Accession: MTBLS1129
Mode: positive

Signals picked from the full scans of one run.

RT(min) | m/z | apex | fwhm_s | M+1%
8.15 | 361.234 | 1.2e4 | 63 | 25
8.15 | 808.873 | 1.2e4 | 2 | -
8.15 | 339.182 | 1.2e4 | 5 | 19
8.15 | 753.585 | 1.0e4 | 3 | -
8.15 | 741.533 | 1.0e4 | 8 | -
8.15 | 816.585 | 1.0e4 | 3 | 33
8.15 | 824.552 | 9.8e3 | 7 | 31
8.15 | 740.556 | 9.3e3 | 3 | -
8.15 | 792.585 | 7.7e3 | 3 | -
8.15 | 750.537 | 7.6e3 | 35 | 37
8.15 | 301.076 | 7.4e3 | 12 | 21
8.15 | 818.598 | 7.0e3 | 3 | 24
8.15 | 772.523 | 6.1e3 | 10 | 51
8.15 | 790.559 | 5.7e3 | 3 | 23
8.15 | 830.566 | 5.4e3 | 3 | 29
8.15 | 713.444 | 5.1e3 | 6 | 37
8.15 | 749.511 | 4.7e3 | 3 | -
8.15 | 744.594 | 4.7e3 | 3 | -
8.15 | 668.502 | 4.1e3 | 3 | -
8.15 | 670.420 | 3.6e3 | 12 | 25
8.15 | 764.547 | 3.6e3 | 3 | -
8.15 | 858.590 | 3.5e3 | 4 | -
8.15 | 537.339 | 3.6e4 | 15 | -
8.15 | 867.542 | 2.2e4 | 29 | -
8.15 | 265.253 | 1.6e4 | 4 | 20
8.15 | 742.553 | 9.5e3 | 3 | 42
8.15 | 793.547 | 7.2e3 | 4 | -
8.15 | 848.543 | 5.7e3 | 5 | 39
8.15 | 893.558 | 5.4e3 | 31 | 45
8.15 | 385.233 | 4.3e3 | 3 | 22
8.15 | 774.537 | 3.5e3 | 4 | -
8.17 | 713.446 | 4.8e3 | 5 | -
8.18 | 229.139 | 4.4e3 | 3 | -
8.19 | 217.107 | 4.6e3 | 2 | -
8.19 | 612.438 | 3.8e3 | 4 | 35
8.20 | 415.220 | 5.7e3 | 17 | 25
8.20 | 681.579 | 4.3e3 | 3 | 49
8.20 | 590.454 | 4.5e3 | 5 | -
8.20 | 744.577 | 3.9e3 | 2 | -
8.21 | 665.471 | 4.3e3 | 5 | -
8.21 | 310.309 | 4.2e4 | 3 | 15
8.21 | 651.565 | 4.7e3 | 3 | 39
8.22 | 383.202 | 8.5e3 | 22 | -
8.23 | 473.299 | 3.3e4 | 3 | 22
8.23 | 284.295 | 2.9e4 | 4 | 17
8.23 | 451.317 | 2.0e4 | 3 | 19
8.24 | 236.073 | 4.2e3 | 3 | 20
8.24 | 719.626 | 1.1e4 | 3 | 39
8.25 | 734.567 | 1.5e4 | 58 | 33
8.25 | 512.504 | 4.1e3 | 4 | 32
8.26 | 354.284 | 5.8e3 | 70 | -
8.26 | 665.465 | 4.7e3 | 16 | -
8.27 | 744.590 | 4.2e3 | 11 | -
8.29 | 494.564 | 8.3e3 | 3 | 34
8.29 | 357.137 | 6.3e3 | 82 | -
8.29 | 359.240 | 5.1e3 | 153 | -
8.30 | 336.325 | 1.0e4 | 3 | 20
8.30 | 311.314 | 4.0e3 | 8 | -
8.30 | 516.388 | 3.5e3 | 28 | -
8.31 | 568.428 | 6.2e3 | 3 | 45
8.31 | 229.139 | 6.4e3 | 4 | -
8.32 | 472.362 | 5.2e3 | 27 | -
8.33 | 194.153 | 1.3e4 | 162 | -
8.33 | 428.336 | 6.0e3 | 25 | -
8.35 | 372.292 | 6.4e3 | 4 | 20
8.35 | 236.070 | 4.7e3 | 15 | -
8.35 | 610.577 | 3.6e3 | 4 | 47
8.36 | 217.107 | 6.5e3 | 3 | -
8.37 | 312.090 | 3.8e3 | 5 | 20
8.37 | 341.303 | 9.5e3 | 3 | 22
8.39 | 633.150 | 8.4e3 | 2 | 49
8.39 | 229.142 | 6.8e3 | 5 | -
8.43 | 299.138 | 7.1e3 | 3 | -
8.43 | 820.612 | 4.0e3 | 3 | 35
8.44 | 768.578 | 3.6e3 | 5 | -
8.45 | 229.139 | 7.0e3 | 3 | -
8.45 | 776.585 | 6.0e3 | 4 | 37
8.46 | 732.559 | 1.8e4 | 4 | 33
8.46 | 406.265 | 4.7e3 | 12 | -
8.47 | 217.104 | 7.5e3 | 10 | -
8.47 | 737.518 | 4.9e3 | 4 | 44
8.48 | 567.378 | 6.8e3 | 3 | 30
8.48 | 149.081 | 4.4e3 | 52 | -
8.48 | 688.533 | 1.9e4 | 4 | 36
8.48 | 693.492 | 8.4e3 | 2 | 37
8.49 | 693.487 | 8.7e3 | 4 | 36
8.50 | 644.508 | 2.3e4 | 4 | 34
8.50 | 649.463 | 1.8e4 | 4 | 33
8.50 | 522.595 | 1.1e4 | 4 | 34
8.50 | 709.506 | 3.4e3 | 14 | 27
8.51 | 312.330 | 7.8e3 | 2 | -
8.51 | 280.098 | 5.6e3 | 30 | -
8.51 | 366.377 | 4.4e3 | 2 | -
8.51 | 663.454 | 7.0e3 | 13 | -
8.52 | 605.436 | 2.8e4 | 4 | 27
8.52 | 600.482 | 2.5e4 | 4 | 31
8.52 | 556.456 | 1.9e4 | 4 | 29
8.52 | 427.305 | 6.2e3 | 77 | -
8.52 | 628.514 | 4.0e3 | 3 | 36
8.52 | 471.331 | 3.8e3 | 78 | -
8.52 | 561.412 | 3.4e4 | 4 | 27
8.52 | 517.386 | 2.8e4 | 4 | 25
8.52 | 584.485 | 7.1e3 | 4 | 34
8.53 | 473.361 | 1.2e4 | 4 | 25
8.53 | 512.429 | 6.2e3 | 4 | 28
8.53 | 540.462 | 7.9e3 | 4 | 37
8.53 | 229.139 | 7.1e3 | 3 | -
8.55 | 229.142 | 7.6e3 | 16 | -
8.58 | 247.167 | 4.6e3 | 43 | 18
8.58 | 217.107 | 7.5e3 | 3 | -
8.59 | 149.023 | 1.1e4 | 4 | -
8.60 | 413.473 | 2.5e4 | 2 | 4
8.60 | 429.239 | 7.7e3 | 3 | 24
8.60 | 121.028 | 3.6e3 | 4 | -
8.60 | 236.070 | 4.2e3 | 7 | 14
8.64 | 406.263 | 4.3e3 | 21 | -
8.65 | 401.341 | 6.2e3 | 3 | -
8.65 | 236.073 | 3.9e3 | 3 | -
8.65 | 757.552 | 3.5e3 | 6 | -
8.66 | 136.021 | 4.2e3 | 170 | -
8.67 | 459.302 | 1.0e4 | 3 | 30
8.67 | 481.285 | 5.0e3 | 3 | 30
8.67 | 403.240 | 3.8e3 | 3 | 29
8.67 | 236.070 | 3.7e3 | 8 | -
8.67 | 504.359 | 4.6e3 | 4 | 28
8.69 | 234.040 | 1.8e4 | 141 | -
8.70 | 248.055 | 3.8e3 | 148 | -
8.75 | 550.629 | 6.1e3 | 4 | 42
8.75 | 321.315 | 1.1e4 | 3 | 21
8.77 | 229.142 | 6.4e3 | 2 | -
8.83 | 149.081 | 4.3e3 | 115 | -
8.84 | 312.326 | 1.4e4 | 4 | 21
8.87 | 419.315 | 4.8e3 | 7 | 34
8.87 | 441.297 | 1.1e4 | 7 | 25
9.00 | 332.335 | 1.2e4 | 2 | -
9.00 | 393.213 | 7.2e3 | 2 | -
9.01 | 217.104 | 1.0e4 | 57 | -
9.01 | 220.023 | 5.4e3 | 153 | -
9.02 | 229.142 | 7.9e3 | 11 | -
9.02 | 425.213 | 6.5e3 | 66 | 21
9.07 | 455.314 | 4.5e3 | 9 | 26
9.13 | 229.142 | 6.8e3 | 6 | -
9.14 | 147.931 | 9.1e3 | 48 | -
9.17 | 149.931 | 9.6e3 | 47 | -
9.18 | 270.279 | 4.2e3 | 14 | -
9.22 | 338.339 | 4.1e3 | 6 | -
9.46 | 413.270 | 3.9e3 | 3 | -
9.46 | 429.372 | 9.0e3 | 3 | 30
9.50 | 338.346 | 8.1e3 | 3 | 25
9.50 | 393.215 | 7.2e3 | 2 | -
9.50 | 280.098 | 5.6e3 | 2 | -
9.50 | 316.932 | 5.3e3 | 1 | -
9.51 | 229.142 | 7.0e3 | 23 | -
9.53 | 229.139 | 6.5e3 | 3 | -
9.54 | 217.107 | 9.3e3 | 3 | -
9.75 | 229.139 | 6.2e3 | 6 | -
9.77 | 226.952 | 3.6e3 | 3 | -
9.82 | 226.948 | 4.0e3 | 6 | -
9.88 | 226.948 | 4.3e3 | 3 | -
9.89 | 416.363 | 6.6e3 | 5 | 28
9.89 | 236.070 | 3.5e3 | 7 | -
9.92 | 738.547 | 4.3e3 | 6 | 46
9.93 | 109.076 | 4.7e3 | 143 | -
9.98 | 229.139 | 6.9e3 | 7 | -
10.00 | 312.328 | 7.3e3 | 2 | -
10.00 | 310.315 | 6.4e3 | 2 | -
10.00 | 280.098 | 5.5e3 | 1 | -
10.00 | 346.257 | 4.1e3 | 3 | -
10.04 | 123.091 | 1.1e4 | 143 | -
10.10 | 722.551 | 4.6e3 | 5 | 49
10.12 | 137.107 | 3.7e3 | 139 | -
10.16 | 558.483 | 1.9e4 | 4 | 31
10.16 | 518.494 | 1.1e4 | 4 | 31
10.16 | 229.139 | 7.0e3 | 3 | -
10.17 | 492.472 | 4.7e3 | 4 | 34
10.17 | 217.104 | 1.1e4 | 45 | -
10.21 | 229.142 | 7.1e3 | 9 | -
10.21 | 445.364 | 4.0e3 | 4 | 32
10.22 | 430.378 | 4.2e4 | 4 | 18
10.37 | 359.243 | 3.8e3 | 2 | 22
10.41 | 236.073 | 4.6e3 | 3 | -
10.42 | 217.104 | 1.1e4 | 8 | -
10.43 | 229.139 | 7.1e3 | 2 | -
10.50 | 370.358 | 8.3e3 | 4 | -
10.50 | 338.345 | 7.6e3 | 1 | -
10.50 | 280.098 | 5.4e3 | 2 | -
10.50 | 167.996 | 4.9e3 | 1 | -
10.51 | 138.102 | 7.4e3 | 141 | -
10.51 | 150.102 | 6.2e3 | 17 | -
10.51 | 274.273 | 4.1e3 | 5 | -
10.51 | 111.091 | 1.2e4 | 13 | 8
10.52 | 724.565 | 5.8e3 | 4 | 43
10.53 | 663.495 | 6.6e3 | 5 | -
10.53 | 118.123 | 4.3e4 | 6 | 5
10.53 | 97.076 | 6.0e3 | 5 | -
10.56 | 102.128 | 2.5e4 | 6 | 7
10.57 | 437.193 | 8.5e3 | 6 | 25
10.57 | 194.156 | 6.6e3 | 3 | -
10.57 | 338.338 | 3.7e3 | 2 | 28
10.58 | 236.073 | 7.7e3 | 5 | -
10.58 | 425.213 | 3.8e3 | 2 | -
10.58 | 405.261 | 4.5e4 | 3 | 21
10.58 | 625.391 | 3.8e4 | 3 | 28
10.58 | 147.103 | 3.7e4 | 1 | -
10.58 | 669.414 | 2.1e4 | 2 | 29
10.58 | 106.059 | 2.1e4 | 1 | -
10.58 | 361.234 | 1.8e4 | 3 | -
10.58 | 359.240 | 1.2e4 | 3 | 17
10.58 | 121.966 | 1.0e4 | 2 | -
10.58 | 229.142 | 9.7e3 | 3 | -
10.58 | 326.875 | 7.4e3 | 3 | -
10.58 | 185.114 | 6.1e3 | 173 | -
10.58 | 301.076 | 6.0e3 | 3 | -
10.58 | 254.138 | 5.0e3 | 2 | -
10.58 | 100.111 | 4.9e3 | 6 | -
10.58 | 441.297 | 4.8e3 | 2 | -
10.58 | 149.931 | 4.7e3 | 2 | -
10.59 | 165.113 | 2.1e4 | 2 | -
10.59 | 125.084 | 2.0e4 | 144 | -
10.59 | 217.107 | 1.3e4 | 2 | -
10.59 | 576.410 | 1.1e4 | 3 | -
10.59 | 148.086 | 9.9e3 | 3 | -
10.59 | 713.447 | 9.8e3 | 3 | 31
10.59 | 189.114 | 7.5e3 | 3 | -
10.59 | 610.184 | 6.9e3 | 2 | -
10.59 | 162.102 | 4.3e3 | 144 | -
10.59 | 207.124 | 4.3e3 | 3 | -
10.59 | 177.113 | 3.8e3 | 8 | -
10.59 | 191.129 | 3.7e3 | 3 | -
10.59 | 204.124 | 3.6e3 | 6 | -
10.59 | 828.550 | 4.7e4 | 2 | 32
10.59 | 261.130 | 3.9e4 | 2 | 8
10.59 | 305.157 | 3.7e4 | 2 | 11
10.59 | 802.540 | 1.7e4 | 2 | -
10.59 | 620.437 | 1.0e4 | 2 | -
10.59 | 163.097 | 9.1e3 | 7 | -
10.59 | 110.071 | 7.8e3 | 142 | -
10.59 | 664.463 | 6.8e3 | 2 | -
10.59 | 206.139 | 6.4e3 | 2 | -
10.59 | 312.193 | 5.9e3 | 2 | -
10.59 | 327.202 | 5.8e3 | 4 | -
10.59 | 213.112 | 4.5e3 | 3 | -
10.59 | 190.107 | 4.0e3 | 17 | -
10.60 | 766.571 | 4.4e4 | 1 | -
10.60 | 740.560 | 2.5e4 | 2 | -
10.60 | 723.495 | 1.8e4 | 2 | -
10.60 | 818.600 | 1.8e4 | 2 | -
10.60 | 432.168 | 1.6e4 | 1 | -
10.60 | 140.991 | 1.4e4 | 2 | -
10.60 | 309.088 | 1.3e4 | 2 | -
10.60 | 749.512 | 1.1e4 | 2 | -
10.60 | 697.474 | 6.0e3 | 2 | -
10.60 | 306.892 | 6.0e3 | 4 | -
10.60 | 854.561 | 4.2e3 | 3 | -
10.60 | 239.966 | 4.8e4 | 1 | -
10.60 | 786.887 | 4.4e4 | 1 | -
10.60 | 344.874 | 3.5e4 | 1 | -
10.60 | 745.590 | 3.4e4 | 2 | -
10.60 | 282.907 | 2.9e4 | 1 | -
10.60 | 273.914 | 2.9e4 | 2 | -
10.60 | 794.596 | 2.6e4 | 3 | -
10.60 | 474.833 | 2.4e4 | 1 | -
10.60 | 494.809 | 2.3e4 | 2 | -
10.60 | 198.941 | 2.3e4 | 2 | -
10.60 | 328.898 | 9.7e3 | 1 | -
10.60 | 872.563 | 8.8e3 | 1 | -
10.60 | 223.987 | 7.0e3 | 6 | -
10.60 | 729.583 | 6.8e3 | 2 | -
10.60 | 776.050 | 6.7e3 | 1 | -
10.60 | 216.950 | 6.4e3 | 2 | -
10.60 | 530.324 | 6.4e3 | 3 | -
10.60 | 742.529 | 6.3e3 | 2 | -
10.60 | 781.065 | 4.8e3 | 1 | -
10.60 | 820.612 | 3.9e3 | 2 | -
10.60 | 897.550 | 3.5e3 | 1 | -
10.60 | 438.242 | 3.5e3 | 2 | -
10.61 | 386.762 | 4.8e4 | 2 | 46
10.61 | 627.530 | 4.8e4 | 2 | 38
10.61 | 395.757 | 4.6e4 | 2 | 44
10.61 | 731.602 | 4.5e4 | 2 | 43
10.61 | 796.613 | 4.4e4 | 3 | 43
10.61 | 774.608 | 4.3e4 | 1 | -
10.61 | 772.614 | 3.6e4 | 1 | 31
10.61 | 403.751 | 3.6e4 | 2 | 46
10.61 | 785.652 | 3.5e4 | 1 | -
10.61 | 603.534 | 3.2e4 | 2 | 37
10.61 | 759.632 | 3.1e4 | 2 | -
10.61 | 504.343 | 3.0e4 | 2 | 23
10.61 | 717.588 | 3.0e4 | 2 | -
10.61 | 371.264 | 3.0e4 | 2 | -
10.61 | 702.547 | 2.9e4 | 2 | -
10.61 | 776.553 | 2.9e4 | 2 | 37
10.61 | 788.897 | 2.8e4 | 1 | -
10.61 | 232.927 | 2.7e4 | 1 | -
10.61 | 778.569 | 2.7e4 | 2 | -
10.61 | 724.519 | 2.6e4 | 2 | -
10.61 | 184.073 | 2.6e4 | 2 | -
10.61 | 750.537 | 2.4e4 | 2 | 54
10.61 | 372.270 | 2.4e4 | 2 | 42
10.61 | 754.542 | 2.2e4 | 2 | 32
10.61 | 426.318 | 2.0e4 | 2 | -
10.61 | 779.557 | 1.9e4 | 1 | 56
10.61 | 425.310 | 1.7e4 | 2 | -
10.61 | 700.531 | 1.7e4 | 2 | 45
10.61 | 464.747 | 1.6e4 | 2 | 42
10.61 | 392.282 | 1.6e4 | 2 | -
10.61 | 425.785 | 1.5e4 | 2 | -
10.61 | 321.209 | 1.5e4 | 2 | -
10.61 | 408.766 | 1.4e4 | 2 | 44
10.61 | 844.527 | 1.4e4 | 3 | -
10.61 | 502.293 | 1.3e4 | 2 | -
10.61 | 424.775 | 1.2e4 | 2 | -
10.61 | 426.792 | 1.2e4 | 2 | -
10.61 | 362.236 | 1.2e4 | 2 | -
10.61 | 611.541 | 1.1e4 | 2 | 30
10.61 | 822.637 | 1.1e4 | 2 | -
10.61 | 385.278 | 1.1e4 | 2 | -
10.61 | 771.612 | 1.0e4 | 2 | -
10.61 | 319.193 | 1.0e4 | 2 | -
10.61 | 794.074 | 9.7e3 | 1 | -
10.61 | 404.784 | 9.6e3 | 2 | -
10.61 | 336.220 | 9.5e3 | 2 | -
10.61 | 807.083 | 8.9e3 | 1 | -
10.61 | 730.584 | 8.9e3 | 2 | -
10.61 | 793.071 | 8.8e3 | 1 | -
10.61 | 361.272 | 8.5e3 | 2 | -
10.61 | 331.843 | 8.0e3 | 9 | -
10.61 | 387.771 | 8.0e3 | 2 | -
10.61 | 339.288 | 7.6e3 | 2 | -
10.61 | 438.790 | 7.6e3 | 2 | -
10.61 | 461.802 | 7.5e3 | 2 | -
10.61 | 199.951 | 7.5e3 | 2 | -
10.61 | 629.548 | 6.7e3 | 2 | -
10.61 | 405.292 | 6.6e3 | 1 | -
10.61 | 789.053 | 6.6e3 | 1 | -
10.61 | 383.758 | 6.4e3 | 2 | -
10.61 | 412.302 | 6.4e3 | 3 | -
10.61 | 804.561 | 6.2e3 | 2 | -
10.61 | 381.740 | 6.0e3 | 2 | -
10.61 | 738.526 | 5.7e3 | 2 | -
10.61 | 548.408 | 5.6e3 | 2 | -
10.61 | 451.742 | 5.5e3 | 2 | -
10.61 | 486.747 | 5.0e3 | 2 | 71
10.61 | 532.378 | 4.6e3 | 2 | -
10.61 | 801.680 | 4.6e3 | 1 | -
10.61 | 389.303 | 4.5e3 | 2 | -
10.61 | 145.980 | 4.0e3 | 2 | -
10.61 | 349.819 | 3.5e3 | 2 | -
10.61 | 98.961 | 4.2e4 | 3 | -
10.61 | 702.539 | 2.5e4 | 2 | -
10.61 | 372.274 | 2.0e4 | 2 | -
10.61 | 577.520 | 1.8e4 | 3 | 33
10.61 | 100.957 | 1.5e4 | 3 | -
10.61 | 242.913 | 1.2e4 | 4 | -
10.61 | 605.552 | 1.2e4 | 2 | 34
10.61 | 405.794 | 9.5e3 | 2 | 59
10.61 | 337.180 | 6.9e3 | 3 | -
10.61 | 394.747 | 6.1e3 | 3 | 43
10.61 | 799.678 | 4.6e3 | 1 | -
10.61 | 463.262 | 4.4e3 | 3 | -
10.61 | 269.919 | 4.2e3 | 4 | -
10.61 | 763.455 | 4.0e3 | 2 | -
10.61 | 653.545 | 3.8e3 | 2 | -
10.61 | 384.267 | 3.6e3 | 1 | -
10.61 | 435.306 | 3.6e3 | 2 | -
10.61 | 601.517 | 3.6e3 | 3 | -
10.62 | 407.756 | 2.1e4 | 2 | 41
10.62 | 347.817 | 1.9e4 | 12 | -
10.62 | 248.900 | 1.7e4 | 9 | -
10.62 | 605.546 | 1.0e4 | 3 | 38
10.62 | 421.773 | 1.0e4 | 2 | 36
10.62 | 299.889 | 9.6e3 | 3 | -
10.62 | 420.764 | 8.2e3 | 2 | -
10.62 | 434.307 | 6.2e3 | 2 | -
10.62 | 265.900 | 6.1e3 | 2 | -
10.62 | 472.735 | 5.8e3 | 3 | 65
10.62 | 379.248 | 5.3e3 | 2 | -
10.62 | 286.892 | 4.8e3 | 2 | -
10.62 | 485.740 | 4.6e3 | 2 | -
10.62 | 173.930 | 4.1e3 | 2 | -
10.62 | 376.821 | 4.1e3 | 3 | -
10.62 | 625.523 | 3.7e3 | 3 | -
10.62 | 287.888 | 4.5e4 | 4 | -
10.62 | 163.989 | 3.2e4 | 3 | -
10.62 | 124.956 | 1.5e4 | 4 | -
10.62 | 289.888 | 8.6e3 | 2 | -
10.62 | 167.985 | 7.3e3 | 4 | -
10.62 | 433.298 | 4.1e3 | 2 | -
10.62 | 335.163 | 4.0e3 | 2 | -
10.63 | 165.985 | 3.0e4 | 4 | -
10.63 | 369.350 | 1.3e4 | 4 | 26
10.63 | 108.961 | 5.5e3 | 5 | -
10.63 | 243.922 | 4.3e3 | 24 | -
10.63 | 126.970 | 1.2e4 | 5 | -
10.63 | 303.882 | 8.7e3 | 6 | -
10.63 | 99.513 | 7.2e3 | 6 | -
10.63 | 129.952 | 7.1e3 | 23 | -
10.63 | 135.992 | 4.8e3 | 5 | -
10.63 | 263.888 | 4.2e3 | 3 | -
10.63 | 953.439 | 4.0e3 | 2 | -
